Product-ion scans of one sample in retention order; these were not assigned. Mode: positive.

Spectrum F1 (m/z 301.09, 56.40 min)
m/e | Relative intensity
----- | -----
153.0007 | 1
170.9942 | 100
172.0500 | 2
173.0154 | 1
188.9397 | 87
190.0442 | 14

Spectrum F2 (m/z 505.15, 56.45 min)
m/e | Relative intensity
----- | -----
138.9992 | 1
171.0504 | 1
189.1006 | 1
194.9829 | 5
201.0389 | 2
213.1536 | 8
231.1748 | 3
305.1587 | 56
306.2972 | 2
425.1546 | 100
426.1797 | 2
436.8265 | 1
487.1577 | 28

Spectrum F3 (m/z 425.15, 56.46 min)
m/e | Relative intensity
----- | -----
133.0748 | 7
138.9924 | 73
143.0981 | 9
145.0252 | 9
157.1194 | 11
171.1136 | 15
173.0279 | 8
176.9366 | 66
185.1377 | 7
187.1133 | 10
195.0081 | 100
213.1258 | 19
237.0547 | 10
249.0826 | 16

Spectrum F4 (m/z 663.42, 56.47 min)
m/e | Relative intensity
----- | -----
495.2379 | 5
496.2636 | 1
526.9022 | 6
528.8445 | 1
546.8569 | 1
551.2144 | 44
552.2712 | 7
594.8692 | 2
607.2324 | 100
608.3817 | 19
639.7248 | 1
644.9898 | 1

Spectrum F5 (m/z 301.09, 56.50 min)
m/e | Relative intensity
----- | -----
153.0553 | 1
170.9940 | 90
171.9228 | 8
188.9957 | 100
189.9985 | 15

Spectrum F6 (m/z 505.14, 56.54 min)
m/e | Relative intensity
----- | -----
138.9569 | 1
171.1441 | 1
189.1102 | 1
195.0107 | 5
201.0217 | 1
213.1389 | 8
231.0938 | 4
305.1793 | 56
306.2686 | 2
425.1684 | 100
426.2056 | 3
436.8792 | 1
487.1412 | 29
488.2422 | 1

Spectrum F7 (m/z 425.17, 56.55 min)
m/e | Relative intensity
----- | -----
129.0589 | 7
131.0688 | 9
139.0240 | 84
143.0464 | 7
144.9552 | 10
154.9761 | 7
159.0752 | 8
171.1058 | 9
176.9805 | 63
185.2046 | 9
194.9431 | 100
212.9990 | 23
223.0041 | 7
248.9758 | 19

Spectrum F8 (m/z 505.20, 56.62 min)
m/e | Relative intensity
----- | -----
138.9101 | 1
171.0401 | 1
194.9575 | 5
200.9607 | 2
213.1437 | 9
231.1835 | 3
305.1766 | 57
306.1724 | 4
368.7742 | 1
425.1707 | 100
426.2697 | 7
436.8371 | 1
487.1340 | 28
488.1952 | 2

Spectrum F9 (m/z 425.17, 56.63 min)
m/e | Relative intensity
----- | -----
128.9988 | 11
139.0110 | 84
143.0703 | 10
145.1445 | 12
147.1342 | 14
154.9901 | 11
157.0517 | 8
171.0589 | 9
177.0472 | 72
187.1655 | 11
194.9674 | 100
213.1524 | 24
237.1191 | 8
249.0541 | 23

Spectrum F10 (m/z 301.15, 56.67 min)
m/e | Relative intensity
----- | -----
153.0891 | 2
170.9124 | 86
171.9878 | 7
188.9624 | 100
190.0269 | 13

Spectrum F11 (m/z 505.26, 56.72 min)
m/e | Relative intensity
----- | -----
139.0140 | 1
171.0905 | 1
195.1150 | 4
201.0081 | 2
213.0553 | 8
231.2278 | 3
305.1672 | 59
306.2471 | 7
425.1742 | 100
426.1708 | 11
436.8500 | 2
487.1245 | 29
488.1593 | 3

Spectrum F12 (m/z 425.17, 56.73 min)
m/e | Relative intensity
----- | -----
138.9744 | 90
143.0209 | 8
147.0753 | 9
157.0703 | 9
159.0833 | 9
171.0988 | 17
177.0152 | 70
185.1539 | 9
187.0567 | 8
194.9690 | 100
201.1392 | 8
213.0613 | 23
237.0635 | 7
249.0020 | 26

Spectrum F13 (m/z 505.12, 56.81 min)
m/e | Relative intensity
----- | -----
138.9666 | 1
189.1446 | 1
194.9809 | 5
200.9766 | 2
212.9802 | 7
231.1128 | 4
305.1570 | 57
306.2518 | 3
368.8430 | 1
425.1597 | 100
426.2348 | 4
436.8346 | 1
487.1111 | 28
488.1175 | 1

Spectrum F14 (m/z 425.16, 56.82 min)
m/e | Relative intensity
----- | -----
131.1063 | 10
139.0161 | 79
143.1087 | 8
144.9647 | 9
146.9758 | 8
154.9648 | 11
157.0833 | 9
171.0984 | 10
176.9272 | 70
187.0347 | 10
195.0089 | 100
212.9962 | 27
249.0151 | 21
253.1842 | 8

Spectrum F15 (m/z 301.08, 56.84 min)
m/e | Relative intensity
----- | -----
170.9406 | 96
171.9239 | 10
188.8936 | 100
190.0015 | 3

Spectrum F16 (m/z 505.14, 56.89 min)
m/e | Relative intensity
----- | -----
138.9093 | 1
194.9676 | 5
201.0167 | 2
213.0780 | 9
231.1531 | 3
305.1561 | 59
306.2254 | 3
368.9077 | 1
388.7845 | 1
425.1665 | 100
426.2286 | 6
436.8304 | 3
487.1498 | 29
488.2939 | 1

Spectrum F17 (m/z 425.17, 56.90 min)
m/e | Relative intensity
----- | -----
132.9287 | 10
138.9309 | 71
145.0956 | 10
154.9846 | 11
172.7925 | 9
177.0226 | 74
185.2121 | 9
187.0699 | 9
194.9675 | 100
198.9888 | 8
213.0665 | 22
222.9982 | 19
249.0291 | 22
271.2452 | 9

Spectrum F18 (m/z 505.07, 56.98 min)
m/e | Relative intensity
----- | -----
139.0422 | 1
195.0464 | 6
201.0564 | 2
213.0798 | 7
231.1983 | 3
305.1801 | 58
306.1975 | 1
368.8205 | 2
425.1196 | 100
426.1718 | 2
436.8329 | 3
445.0446 | 1
487.0783 | 25
488.0999 | 1

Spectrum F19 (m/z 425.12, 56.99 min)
m/e | Relative intensity
----- | -----
130.9520 | 9
133.0845 | 8
138.9670 | 91
149.0210 | 8
155.0289 | 16
157.0410 | 12
171.0977 | 10
173.1256 | 15
176.9886 | 73
185.0251 | 11
195.0244 | 100
213.0704 | 24
249.0177 | 23
271.0863 | 7

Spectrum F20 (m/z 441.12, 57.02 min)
m/e | Relative intensity
----- | -----
304.8420 | 9
315.1701 | 100
316.2664 | 22
324.8960 | 15
326.8647 | 15
339.8370 | 7
372.7657 | 32
379.9776 | 9
380.8983 | 34
382.7719 | 26
384.0715 | 17
385.1997 | 7
405.2815 | 8
423.2585 | 22

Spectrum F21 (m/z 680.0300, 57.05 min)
m/e | Relative intensity
----- | -----
542.5334 | 6
544.9014 | 4
562.5536 | 3
564.8185 | 4
610.7106 | 9
611.7693 | 5
612.6669 | 11
623.3873 | 4
632.7566 | 3
633.7916 | 4
660.7785 | 4
661.4957 | 9
662.7401 | 11
663.3494 | 100

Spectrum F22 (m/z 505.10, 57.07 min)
m/e | Relative intensity
----- | -----
195.0151 | 4
201.0563 | 3
213.1166 | 8
231.1326 | 3
281.0558 | 1
305.1675 | 62
306.2810 | 3
368.9111 | 3
425.1454 | 100
426.2110 | 3
436.7701 | 3
458.8584 | 1
487.1043 | 32
488.1854 | 3

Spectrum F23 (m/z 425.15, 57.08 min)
m/e | Relative intensity
----- | -----
133.1165 | 8
138.8957 | 92
149.0877 | 9
155.0472 | 16
171.0580 | 14
173.1549 | 12
176.9998 | 56
187.1592 | 7
192.9216 | 7
195.0650 | 100
213.0830 | 29
222.9846 | 9
237.0046 | 13
249.0412 | 28

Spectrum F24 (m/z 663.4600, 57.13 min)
m/e | Relative intensity
----- | -----
463.4397 | 1
495.2647 | 4
526.8164 | 3
528.1331 | 1
551.1897 | 38
552.3055 | 10
594.6183 | 3
596.7177 | 1
607.3099 | 100
608.3387 | 20
616.7407 | 1
647.2006 | 2

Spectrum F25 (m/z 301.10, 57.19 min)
m/e | Relative intensity
----- | -----
153.1312 | 2
170.9397 | 100
171.9262 | 6
188.9559 | 87
190.0329 | 11

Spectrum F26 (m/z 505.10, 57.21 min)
m/e | Relative intensity
----- | -----
195.0507 | 4
201.0449 | 2
213.1499 | 6
231.1246 | 4
305.1851 | 56
306.2731 | 5
368.9077 | 3
425.1460 | 100
426.2102 | 7
436.2517 | 2
436.9627 | 4
444.8210 | 1
487.0716 | 32
488.1219 | 2

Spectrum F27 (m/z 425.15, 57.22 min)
m/e | Relative intensity
----- | -----
138.8887 | 94
145.1020 | 10
155.0703 | 7
159.0652 | 10
171.1577 | 8
173.1622 | 9
176.9476 | 53
183.0918 | 7
187.0526 | 19
194.9606 | 100
213.0757 | 26
225.0890 | 8
248.9089 | 24
271.2088 | 13

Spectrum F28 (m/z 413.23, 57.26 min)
m/e | Relative intensity
----- | -----
170.8843 | 9
188.9402 | 11
216.9879 | 1
301.0919 | 100
302.1030 | 16
344.8314 | 2
352.7884 | 2
354.1549 | 1
354.8544 | 2

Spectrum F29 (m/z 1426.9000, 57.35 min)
m/e | Relative intensity
----- | -----
683.8990 | 12
729.6513 | 9
996.5537 | 12
1242.5861 | 11
1276.0601 | 16
1288.8398 | 12
1333.6860 | 15
1358.3342 | 22
1370.2036 | 10
1371.2048 | 10
1378.5314 | 13
1380.5193 | 13
1391.7825 | 56
1404.5101 | 100

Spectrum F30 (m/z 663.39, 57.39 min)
m/e | Relative intensity
----- | -----
468.8506 | 1
495.2294 | 4
496.3651 | 1
526.6518 | 2
551.1838 | 42
552.2648 | 7
594.7949 | 3
604.5652 | 2
607.2512 | 100
608.2858 | 17
645.2105 | 1

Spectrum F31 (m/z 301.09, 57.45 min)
m/e | Relative intensity
----- | -----
170.8868 | 74
172.0374 | 4
188.9769 | 100
189.8940 | 11

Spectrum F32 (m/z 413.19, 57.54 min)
m/e | Relative intensity
----- | -----
170.8850 | 8
188.9061 | 10
218.8545 | 1
301.1180 | 100
302.1891 | 17
344.8663 | 3
352.9510 | 2
353.8528 | 1
354.8248 | 1
395.1343 | 2

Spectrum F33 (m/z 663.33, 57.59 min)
m/e | Relative intensity
----- | -----
495.2680 | 3
551.2416 | 43
606.7302 | 11
607.3747 | 100
632.3465 | 1

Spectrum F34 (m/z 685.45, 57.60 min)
m/e | Relative intensity
----- | -----
267.0006 | 5
281.0532 | 3
340.9491 | 42
342.0394 | 11
343.0753 | 6
354.9687 | 16
356.1261 | 4
429.0668 | 100
430.0388 | 31
430.9910 | 16
548.6766 | 5
616.7650 | 7
638.6790 | 4
667.3891 | 3

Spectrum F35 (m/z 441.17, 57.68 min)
m/e | Relative intensity
----- | -----
170.8252 | 7
315.0449 | 100
316.1805 | 11
354.9612 | 8
372.8922 | 15
379.7566 | 6
380.8542 | 27
382.8667 | 14
384.0600 | 9
395.0351 | 8
405.0517 | 7
422.1354 | 9
423.0877 | 15
423.9664 | 7

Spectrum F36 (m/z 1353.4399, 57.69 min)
m/e | Relative intensity
----- | -----
1043.3315 | 19
1162.9519 | 23
1215.8467 | 19
1263.1387 | 26
1293.8027 | 26
1315.9886 | 19
1317.3796 | 48
1319.3927 | 19
1321.5786 | 19
1324.5801 | 29
1325.5187 | 56
1328.8560 | 19
1330.5481 | 31
1335.0314 | 100

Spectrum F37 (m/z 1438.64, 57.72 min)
m/e | Relative intensity
----- | -----
517.3764 | 15
895.2798 | 15
995.3934 | 20
1095.6028 | 20
1381.2777 | 97
1391.6663 | 17
1392.9640 | 82
1404.2191 | 15
1408.5127 | 30
1409.7067 | 25
1410.9508 | 32
1412.1403 | 28
1415.5597 | 100
1421.2843 | 24

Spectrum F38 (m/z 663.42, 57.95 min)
m/e | Relative intensity
----- | -----
495.0827 | 4
496.2212 | 1
526.7006 | 1
551.2127 | 38
552.2566 | 8
594.6459 | 3
607.2617 | 100
608.2684 | 17
616.7943 | 1
644.2259 | 1
645.3152 | 1

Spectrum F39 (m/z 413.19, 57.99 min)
m/e | Relative intensity
----- | -----
170.9645 | 8
188.9371 | 11
216.9176 | 1
301.0639 | 100
302.1586 | 15
344.8570 | 3
352.7116 | 2
354.8050 | 2
395.2136 | 2

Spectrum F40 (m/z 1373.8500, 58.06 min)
m/e | Relative intensity
----- | -----
1191.0402 | 29
1256.2201 | 26
1270.9979 | 24
1276.6073 | 25
1281.4136 | 31
1298.4949 | 32
1302.1646 | 30
1304.3048 | 30
1340.7155 | 64
1349.7593 | 29
1351.3582 | 100
1352.6686 | 58
1354.5244 | 41
1355.3950 | 38

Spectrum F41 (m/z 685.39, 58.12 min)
m/e | Relative intensity
----- | -----
267.0363 | 7
340.9980 | 38
342.1465 | 14
342.9999 | 5
355.0325 | 16
356.0741 | 5
429.0096 | 100
429.9820 | 36
431.0614 | 15
548.7429 | 5
615.6231 | 4
616.7129 | 9
666.4899 | 5
667.3351 | 4

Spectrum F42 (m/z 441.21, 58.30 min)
m/e | Relative intensity
----- | -----
304.8681 | 8
315.1331 | 100
316.2982 | 14
326.9576 | 9
356.9132 | 9
372.7842 | 37
379.9625 | 8
380.8123 | 22
382.9593 | 13
384.1487 | 24
385.0831 | 7
394.9813 | 9
423.0294 | 9
423.9077 | 7

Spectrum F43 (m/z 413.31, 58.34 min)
m/e | Relative intensity
----- | -----
171.0038 | 7
188.9004 | 10
301.0810 | 100
302.1801 | 15
328.8649 | 1
344.6644 | 3
352.9134 | 2
354.9156 | 2

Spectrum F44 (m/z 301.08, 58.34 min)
m/e | Relative intensity
----- | -----
133.0461 | 1
153.0923 | 3
170.9157 | 100
171.8947 | 10
188.9731 | 100
190.0396 | 10

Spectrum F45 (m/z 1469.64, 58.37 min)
m/e | Relative intensity
----- | -----
1157.4895 | 11
1250.7080 | 25
1310.0748 | 10
1350.9132 | 13
1379.2361 | 93
1398.9243 | 70
1410.6173 | 100
1411.8540 | 12
1419.3828 | 12
1422.2228 | 27
1444.1604 | 10
1446.2751 | 36
1451.7479 | 19
1453.8096 | 16

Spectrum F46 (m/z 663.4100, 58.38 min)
m/e | Relative intensity
----- | -----
495.2756 | 4
526.7206 | 2
551.2430 | 40
552.2070 | 8
594.7766 | 3
604.7173 | 1
607.2962 | 100
608.2949 | 18
645.6480 | 1

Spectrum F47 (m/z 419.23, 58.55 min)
m/e | Relative intensity
----- | -----
126.8895 | 28
148.9008 | 74
166.9335 | 8
274.7268 | 100
281.9624 | 6
282.8315 | 14
293.0204 | 41
350.8403 | 28
358.9639 | 5
359.9793 | 5
360.8664 | 5
373.0739 | 6
373.7674 | 5
401.0132 | 21

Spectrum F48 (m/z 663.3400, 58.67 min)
m/e | Relative intensity
----- | -----
468.8866 | 1
495.2263 | 3
526.7102 | 2
551.2393 | 37
552.3342 | 5
594.7132 | 2
604.5218 | 1
607.2886 | 100
608.2880 | 12
645.0000 | 1
647.3167 | 1

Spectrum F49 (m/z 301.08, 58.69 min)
m/e | Relative intensity
----- | -----
153.0204 | 2
170.9095 | 100
172.0025 | 12
188.9248 | 99
190.0760 | 4

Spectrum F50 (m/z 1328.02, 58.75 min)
m/e | Relative intensity
----- | -----
823.9608 | 24
1248.0867 | 13
1252.0771 | 60
1265.0573 | 24
1282.5330 | 53
1291.5786 | 17
1294.1831 | 14
1297.1354 | 30
1299.4849 | 35
1301.2587 | 30
1303.8192 | 26
1307.9380 | 17
1313.4318 | 66
1314.2507 | 100

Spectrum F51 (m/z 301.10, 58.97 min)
m/e | Relative intensity
----- | -----
170.9850 | 93
172.0007 | 8
188.9944 | 100
190.0234 | 11
253.9967 | 2

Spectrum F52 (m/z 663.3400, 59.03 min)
m/e | Relative intensity
----- | -----
495.2407 | 2
526.7584 | 1
551.1924 | 37
552.2790 | 6
594.6343 | 3
607.3087 | 100
608.3272 | 12
616.6334 | 1
647.1948 | 1

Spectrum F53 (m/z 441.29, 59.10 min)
m/e | Relative intensity
----- | -----
315.0911 | 100
316.1971 | 18
324.9728 | 10
327.0366 | 13
327.8969 | 6
354.8289 | 6
380.9109 | 21
381.7201 | 9
382.8778 | 18
384.1060 | 27
384.9777 | 6
396.0137 | 5
423.1591 | 17
424.2886 | 12

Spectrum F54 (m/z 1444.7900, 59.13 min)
m/e | Relative intensity
----- | -----
428.8965 | 47
645.6727 | 32
1164.2065 | 30
1167.6692 | 35
1203.6395 | 31
1327.7844 | 30
1385.9312 | 84
1407.0752 | 55
1408.1287 | 40
1409.7914 | 29
1411.9197 | 56
1419.6385 | 39
1426.4286 | 43
1428.0194 | 100

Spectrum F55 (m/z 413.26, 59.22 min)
m/e | Relative intensity
----- | -----
170.8939 | 9
188.9413 | 10
216.9306 | 1
301.1046 | 100
302.2170 | 13
352.6945 | 2
354.7882 | 2
395.2199 | 2

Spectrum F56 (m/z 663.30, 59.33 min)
m/e | Relative intensity
----- | -----
495.2162 | 6
551.3035 | 45
606.7476 | 11
607.3752 | 100

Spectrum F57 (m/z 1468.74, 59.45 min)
m/e | Relative intensity
----- | -----
1091.6152 | 8
1147.0127 | 6
1290.2954 | 10
1297.4546 | 9
1332.1592 | 10
1364.0038 | 7
1379.5085 | 17
1422.9913 | 10
1426.1357 | 100
1432.2601 | 7
1437.0890 | 8
1443.7386 | 11
1445.2632 | 8
1446.1969 | 13

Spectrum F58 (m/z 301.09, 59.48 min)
m/e | Relative intensity
----- | -----
170.9883 | 100
171.9028 | 7
188.9339 | 86
190.0511 | 11

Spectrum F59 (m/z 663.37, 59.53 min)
m/e | Relative intensity
----- | -----
495.2864 | 5
526.7295 | 1
551.2717 | 42
552.3727 | 6
594.7605 | 2
604.6492 | 1
607.2617 | 100
608.2225 | 15
616.8657 | 1
647.0192 | 1

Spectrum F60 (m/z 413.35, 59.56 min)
m/e | Relative intensity
----- | -----
170.8871 | 7
188.9784 | 10
216.9890 | 1
301.0797 | 100
302.1337 | 15
328.8574 | 1
344.8921 | 3
352.7059 | 3
354.9088 | 1
366.9927 | 1
394.8200 | 2

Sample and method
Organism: Ostreococcus marinus
Mass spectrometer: LTQ XL
Preparation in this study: Total lipid extracts of phytoplankton cultures analysed by LC-MS on an LTQ XL in positive ion mode.
Study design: Total lipid extracts of five marine eukaryotic phytoplankton cultures were profiled by intact polar lipid mass spectrometry in positive mode. The design compares lipid profiles across different phytoplankton species, with one Pelagomonas culture grown without iron.
Extract: total lipid extract
Method: LTQ XL, positive mode
Dataset: Eukaryotic marine phytoplankton cultures total lipid extracts positive mode
